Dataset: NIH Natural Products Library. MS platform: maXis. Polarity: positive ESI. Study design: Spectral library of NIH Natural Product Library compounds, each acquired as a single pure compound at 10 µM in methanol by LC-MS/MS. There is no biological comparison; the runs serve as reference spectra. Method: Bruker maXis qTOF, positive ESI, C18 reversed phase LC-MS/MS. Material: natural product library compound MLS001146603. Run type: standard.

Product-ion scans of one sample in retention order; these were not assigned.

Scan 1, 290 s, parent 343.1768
strong (>30%): 240.2324
medium (5-30%): 97.9948 109.1014 110.8567 113.1293 156.1182 173.1298 183.1761 184.1817 215.1089 219.0853 226.9105 227.9039 241.2344 242.2380 250.9638 254.0283
weak (<5%): 177.8438 250.1290

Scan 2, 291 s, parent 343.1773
strong (>30%): 240.2334
medium (5-30%): 112.9029 168.0634 183.1136 197.0925 198.1249 221.1020 239.9235 241.2297 242.2326 297.1551 314.2115

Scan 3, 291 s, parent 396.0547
strong (>30%): 133.0545 146.0222 146.0630 160.0726 174.0952 194.9164 203.0748 217.1003 337.1390
medium (5-30%): 134.9090 140.9982 145.9302 146.1009 147.0527 149.0797 157.0870 162.0772 175.0942 207.1594 212.9049 217.0515 230.1026 230.1327 246.0132 266.1442 268.8459 310.1289 318.1361 331.1853 334.8755 334.9920 336.1407 336.9364 338.1357 393.2087 393.3319

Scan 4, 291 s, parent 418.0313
strong (>30%): 151.0728 152.9883 153.0193 193.0868 197.0450 213.0954 285.9214 300.8828 317.1713 399.2591
medium (5-30%): 131.0533 344.0943
weak (<5%): 372.7495

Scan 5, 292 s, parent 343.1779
strong (>30%): 99.1169 132.9555 226.8681 240.2324 328.9068
medium (5-30%): 163.0720 165.0579 176.9316 177.0242 216.1665 220.8974 227.2009 242.2437 298.7937 309.9566 332.2141 334.9914

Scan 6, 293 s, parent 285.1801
strong (>30%): 119.0536 151.0665 167.0361 172.0783 190.0480 198.9350 201.1503 203.0318 226.9250 234.0740 265.1543
medium (5-30%): 147.0500

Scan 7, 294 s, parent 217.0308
strong (>30%): 129.0375 133.0656 141.0190 161.0627 169.9829 172.0494 187.0935 209.0422
medium (5-30%): 160.0917 161.0905 161.1486 162.0746 190.0614
weak (<5%): 145.1782

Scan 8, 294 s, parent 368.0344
strong (>30%): 146.0222 158.9680 160.0791 207.0671 217.0975 238.9250
medium (5-30%): 104.0633 121.1036 128.9516 142.1700 146.0668 157.9158 158.0985 159.1487 171.0905 174.0917 189.1216 265.1767 310.8294 329.1700 336.1176

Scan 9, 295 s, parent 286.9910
strong (>30%): 101.0563 147.0446 153.0151 153.0717 167.0285 184.8789 275.0716
medium (5-30%): 99.9031 132.0461 174.0683 185.1248 187.0311 198.0321 210.9980 240.0710 267.0309 268.1736 278.0936

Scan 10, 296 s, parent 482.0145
strong (>30%): 137.1464 160.0846 161.0856 175.0780 177.1249 226.0594 241.1083 249.0595 267.1089 267.8999 289.1100 291.9562 340.0593 357.7574 371.2460 438.5109
medium (5-30%): 148.8706 199.1035 233.1341 251.0769 253.1024 297.0856 380.8210 424.0534 424.4265 426.8737 439.1989 440.1838
weak (<5%): 216.8796

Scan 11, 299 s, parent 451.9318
strong (>30%): 151.0324 154.0485 166.0438 175.0703 190.0043 192.0813 194.9968 203.0575 203.0752 212.2315 223.0147 226.0267 231.0664 232.0689 233.0219 252.9824 258.0215 258.9334 259.0391 263.1006 265.0361 266.9888 273.0061 279.0239 283.0075 283.0510 287.0429 301.0103 326.0403 335.0646 354.0331 355.0890 401.0862 402.0513 432.1096 450.2839

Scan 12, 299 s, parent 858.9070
strong (>30%): 203.0699 430.1049 432.1016
medium (5-30%): 154.0419 155.0428 156.0416 166.0422 168.0363 191.0699 204.0717 212.0490 231.0643 384.0958 431.1048 433.0970
weak (<5%): 175.0746 200.0465

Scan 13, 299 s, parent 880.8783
strong (>30%): 452.0862 454.0840
medium (5-30%): 156.0410 166.0337 168.0323 199.0194 225.1001 265.0768 271.0642 344.8808 413.8736 430.1070 431.1042 432.1145 451.0782 453.0915 455.0911 473.8159 475.0992 476.0725
weak (<5%): 154.0386 203.0746 231.0785 232.0719 373.0624 375.9048 387.3234 415.0730 472.0370 490.0381 493.1049 504.0458 609.9745 658.3666 677.0552 769.9860

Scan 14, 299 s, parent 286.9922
strong (>30%): 147.0444 167.0344
medium (5-30%): 96.0189 97.0886 103.0528 111.0411 111.0579 112.0468 118.0785 119.0500 120.0513 124.9915 126.9146 126.9729 126.9954 128.0089 128.1238 131.0737 137.0197 137.0580 141.8785 144.0536 145.1042 151.9388 152.0104 158.9985 168.0372 171.0504 189.0536 190.0620 191.0761 216.0731 238.0004 269.0827 285.0334
weak (<5%): 283.9625

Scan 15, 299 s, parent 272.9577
strong (>30%): 96.9847 142.0279 161.0579 162.0667 190.0620 191.0678 206.9787
medium (5-30%): 96.0735 100.0664 101.0744 117.0599 119.0559 119.0755 125.0164 125.0582 147.0419 153.0718 156.0335 160.0819 164.9788 174.0002 195.9485 213.0151 229.0077 231.1693 232.0659 234.0012 241.0189

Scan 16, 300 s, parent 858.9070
strong (>30%): 430.1054 431.1084
medium (5-30%): 154.0415 166.0425 175.0741 191.0698 203.0707 231.0650 384.0976 432.1028 433.1064
weak (<5%): 168.0387

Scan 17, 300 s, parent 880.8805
strong (>30%): 452.0862 454.0814
medium (5-30%): 107.9630 430.0999 431.1118 431.7030 432.0943 453.0886 455.0852 456.1103 469.0626 476.0699 504.0674
weak (<5%): 185.9686 213.0500 238.1386 263.0523 268.7642 385.1018 402.2191 448.5373 488.0497 490.0558

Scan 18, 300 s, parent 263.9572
strong (>30%): 115.0147 133.0292 151.0325 162.0686 190.0645
medium (5-30%): 109.9908 124.0188 125.0204 126.8990 147.0438 154.0461 161.0580 163.0646 168.9236 176.1094 190.0181 191.0593 201.0546

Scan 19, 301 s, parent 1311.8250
strong (>30%): 452.0848 454.0830
medium (5-30%): 430.1030 432.0946 453.0869 455.0864 897.1449
weak (<5%): 271.0597

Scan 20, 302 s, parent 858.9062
strong (>30%): 430.1040
medium (5-30%): 147.0890 154.0412 166.0413 191.0689 203.0694 212.0503 231.0602 314.0635 384.0983 431.1125 432.1032 433.0996 474.0689
weak (<5%): 103.0530 168.0309 177.1015 183.0215 186.0611 196.0574 197.8226 200.0486 201.0351 205.0725 232.0675 233.0678 246.8662 385.1140 392.6613 400.0550 409.2310 426.8048 430.0165 508.0446 560.0390 707.2352

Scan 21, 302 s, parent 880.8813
strong (>30%): 452.0876
medium (5-30%): 126.9731 198.0578 225.0526 231.0607 293.0564 307.0873 320.9189 325.1357 326.1306 369.0413 382.8286 401.9681 411.3354 412.9273 417.4856 432.0881 441.2419 451.9670 452.6739 453.0894 454.0850 455.0822 474.0506 476.0503 486.0728 517.5904 550.9386 551.0928 560.0057 560.0386 597.1600 606.0101 635.0611 790.2152 795.1238

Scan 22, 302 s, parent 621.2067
strong (>30%): 140.9202 147.0455 183.1083 203.0550 213.1054 227.7538 265.9755 303.0271 319.0244 325.0352 338.7804 345.0106 415.1019 429.2960 446.6977 449.4825 457.2416 460.4860 468.7011 470.1327 471.5406 473.9899 474.0679 486.2527 505.6161 519.3397 530.3600 530.5801 563.9595 583.0428 591.9867 607.9960 610.7867 617.3214 619.1029 619.4248

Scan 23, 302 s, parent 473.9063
strong (>30%): 193.0482 218.0291 236.0366 250.1732 255.9544 293.0564 325.0494 344.0575 352.1114 386.0910 398.0750 402.0638 415.2925 430.0881 438.0744 453.2542 460.1444 471.3504
medium (5-30%): 140.9533 341.1216 368.3076

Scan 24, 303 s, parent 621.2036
strong (>30%): 117.0968 132.9904 172.0319 177.1122 195.0834 202.0298 212.0088 216.9609 220.7798 222.0503 233.1014 239.0152 250.1702 264.9964 320.9828 325.0319 331.1966 361.0658 370.9903 379.0493 380.7678 395.4113 403.0705 418.3724 433.0944 452.1646 467.0913 472.9163 486.1488 489.7968 503.2965 504.3106 530.3559 551.1025 594.6632 618.3014

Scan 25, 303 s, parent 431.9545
strong (>30%): 165.0919 175.0752 203.0704
medium (5-30%): 118.0664 130.0650 131.0746 135.0416 135.0792 145.0640 146.0696 147.0825 148.0756 149.0750 149.0843 150.0689 151.0767 152.0446 153.0163 155.0459 162.0690 162.0916 163.1010 166.0389 166.0926 167.0309 184.0511 190.0602 191.0712 194.1183 195.0391 204.0758 209.0845 221.0794 231.0628 249.0728 374.1250

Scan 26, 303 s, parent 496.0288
strong (>30%): 160.0869
medium (5-30%): 133.0804 158.0265 159.0782 161.0909 241.1083 242.1152 289.1123
weak (<5%): 119.0670 130.0345 132.0584 159.0214 277.1040

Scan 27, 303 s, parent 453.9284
strong (>30%): 356.0026 452.1678
medium (5-30%): 131.0717 154.9444 195.1140 213.0155 214.0917 219.1033 239.0214 247.0322 261.1871 263.8927 283.0215 305.0714 323.1437 323.6555 325.0350 331.2437 332.1651 344.1169 356.9947 361.0486 404.1420 430.0018 437.0423 437.8831 446.2144 451.2525

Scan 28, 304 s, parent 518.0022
strong (>30%): 359.1043 474.1526 475.1790 481.0882
medium (5-30%): 104.9977 143.0167 177.1281 186.0911 186.9282 194.9861 215.0625 226.9588 231.0367 248.9692 251.0556 265.0410 269.1041 272.0309 288.0290 302.0339 308.0509 338.8832 339.1067 360.1121 374.0903 374.1211 381.0786 381.1563 430.8152 443.0878 453.1147 475.1500 475.2390 479.1606 487.1576 493.1281

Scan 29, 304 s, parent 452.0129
strong (>30%): 118.0441 122.0718 134.0756 150.0632 153.0179 165.0885 166.0942 173.1037 287.0333 304.0473 322.0508 340.0652 365.0416
medium (5-30%): 104.1144 162.0866 164.0703 195.1166 199.2247 221.0878 223.1072 236.8078 241.0158 247.9902 248.0280 266.0015 268.0667 307.0455 334.0640 341.0518 341.0885 342.0522 344.3936 357.0584 358.0824 380.0883 444.1103

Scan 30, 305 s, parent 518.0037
strong (>30%): 110.9846 197.0312 208.9883 266.0446 360.0847 365.0529 378.8321 417.1238 418.1651 447.2448 470.0853 471.1647 474.1477 475.1428 487.1420
medium (5-30%): 166.0135 193.0510 221.0844 252.0434 285.0372 293.0326 316.9128 321.1039 334.2423 337.1230 350.0678 381.1133 399.7606 440.1097 468.1412 470.1414 486.1296 490.0785 496.9803 509.1489 515.2838
